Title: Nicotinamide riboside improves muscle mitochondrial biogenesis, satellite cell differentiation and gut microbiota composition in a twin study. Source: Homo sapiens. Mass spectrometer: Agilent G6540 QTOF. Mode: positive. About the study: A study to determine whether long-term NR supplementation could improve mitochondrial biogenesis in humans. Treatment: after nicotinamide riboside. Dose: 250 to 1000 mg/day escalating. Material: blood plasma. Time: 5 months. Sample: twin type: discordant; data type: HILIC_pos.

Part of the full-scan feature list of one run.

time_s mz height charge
401 325.200 4.4e2 -
401 1069.980 4.2e2 -
402 724.981 1.4e3 1
402 746.960 9.9e2 -
402 421.997 7.5e2 -
402 538.538 4.5e2 -
403 419.998 2.2e3 -
403 225.131 6.3e2 -
403 399.993 4.4e2 -
403 336.323 5.8e2 -
403 210.161 4.0e2 -
404 189.087 2.2e3 -
404 239.065 2.0e3 -
404 595.046 1.7e3 1
404 562.083 1.1e3 -
404 585.075 8.5e2 -
404 171.078 8.4e2 -
404 237.231 6.8e2 -
404 311.314 5.6e2 -
404 125.070 4.1e2 -
404 615.487 4.1e2 -
404 455.138 1.8e3 -
404 104.071 1.5e3 -
404 261.119 1.3e3 -
404 617.025 1.1e3 1
404 262.140 1.0e3 -
404 599.050 9.2e2 -
404 433.158 6.5e2 -
404 584.067 6.2e2 -
404 584.473 5.5e2 -
404 137.071 5.4e2 -
404 1071.986 4.2e2 -
405 496.420 1.0e3 -
405 747.959 5.7e2 -
405 56.049 5.1e2 -
405 145.985 5.1e2 -
406 284.295 1.4e3 -
406 276.196 8.3e2 -
406 398.977 9.8e2 -
406 395.998 7.8e2 -
